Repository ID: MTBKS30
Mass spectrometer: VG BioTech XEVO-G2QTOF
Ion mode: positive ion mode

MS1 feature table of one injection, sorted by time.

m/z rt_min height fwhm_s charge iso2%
277.030 1.66 2.3e2 1 - -
113.960 1.66 2.2e2 1 - -
228.963 1.66 1.4e2 1 - -
147.031 1.67 2.4e2 3 - -
335.942 1.67 2.4e2 1 - -
123.057 1.67 1.2e2 3 - -
184.987 1.68 1.6e2 2 - -
201.961 1.68 1.2e2 1 - -
143.959 1.68 1.8e2 1 - -
115.039 1.68 1.7e2 1 - -
307.079 1.68 1.3e2 1 - -
335.935 1.68 1.2e2 1 - -
147.076 1.69 1.1e2 2 - -
113.965 1.69 1.6e2 4 - -
111.009 1.70 1.6e2 1 - -
263.959 1.70 1.3e2 2 - -
114.971 1.70 1.2e2 3 - -
251.142 1.70 1.1e2 1 - -
241.157 1.70 1.2e2 3 - -
160.100 1.71 1.4e2 1 - -
127.038 1.71 1.7e2 1 - -
96.961 1.71 1.4e2 1 - -
143.959 1.71 2.0e2 2 - -
335.947 1.71 1.4e2 1 - -
186.952 1.72 1.8e2 2 - -
277.027 1.72 3.3e2 1 - -
113.962 1.72 1.6e2 2 - -
189.040 1.73 2.3e2 3 - -
115.040 1.73 1.5e2 1 - -
228.026 1.73 1.3e2 3 - -
186.111 1.73 1.8e2 1 - -
84.046 1.73 1.1e2 3 - -
111.007 1.74 1.4e2 6 - -
182.984 1.74 1.2e2 2 - -
153.128 1.74 1.2e2 1 - -
147.931 1.74 1.2e2 11 - -
98.985 1.74 1.4e2 2 - -
189.955 1.75 1.6e2 5 - -
147.046 1.75 1.4e2 5 - -
213.980 1.75 2.1e2 6 - -
115.038 1.75 1.5e2 1 - -
114.054 1.75 1.5e2 2 - -
179.046 1.75 1.1e2 4 - -
111.013 1.75 1.1e2 2 - -
190.073 1.75 3.6e2 2 - -
230.981 1.75 2.0e2 5 - -
169.982 1.75 1.1e2 5 - -
319.987 1.76 1.3e2 3 - -
289.970 1.76 1.5e2 5 - -
217.950 1.77 1.8e2 5 - -
277.070 1.77 1.5e2 4 - -
175.086 1.77 1.3e2 3 - -
147.041 1.77 1.1e2 5 - -
142.121 1.77 1.1e2 8 - -
241.158 1.80 3.2e2 4 - -
251.137 1.81 3.1e2 3 - -
275.568 1.81 2.3e2 5 - -
170.045 1.81 1.2e2 4 - -
170.062 1.81 1.2e2 5 - -
87.099 1.81 1.1e2 9 - -
484.117 1.82 3.2e2 5 - -
613.162 1.82 2.8e2 6 1 -
160.098 1.82 1.5e2 4 - -
291.955 1.82 1.4e2 5 - -
318.124 1.82 1.1e2 3 - -
202.942 1.83 1.3e2 6 - -
169.977 1.84 1.7e2 3 - -
98.985 1.84 1.4e2 3 - -
110.021 1.84 1.4e2 6 - -
310.062 1.84 1.2e2 2 - -
308.586 1.84 1.1e2 3 2 -
176.038 1.85 3.0e2 6 - -
96.959 1.85 1.6e2 2 - -
298.564 1.85 1.2e2 5 - -
129.015 1.86 1.9e2 3 - -
355.070 1.86 1.4e2 8 - -
163.037 1.86 2.8e2 3 - -
308.201 1.86 1.7e2 4 - -
147.030 1.87 1.5e2 2 - -
308.194 1.87 1.1e2 6 - -
251.136 1.90 1.9e2 4 - -
269.149 1.90 1.7e2 5 - -
186.073 1.90 1.6e2 4 - -
157.013 1.90 1.4e2 8 - -
137.045 1.91 3.1e2 3 - -
202.181 1.91 1.6e2 3 - -
267.099 1.91 1.4e2 4 - -
120.083 1.92 1.3e2 6 - -
476.127 1.94 1.2e2 3 - -
186.078 1.95 1.4e2 4 - -
171.991 1.95 1.4e2 4 - -
129.019 1.95 2.9e2 3 - -
113.964 1.95 1.1e2 2 - -
148.062 1.95 1.7e2 5 - -
110.021 1.95 1.3e2 4 - -
325.146 1.96 1.8e2 2 - -
232.098 1.96 1.4e2 2 - -
307.592 1.96 1.2e2 4 - -
139.004 1.96 1.6e2 5 - -
229.155 1.96 1.6e2 3 - -
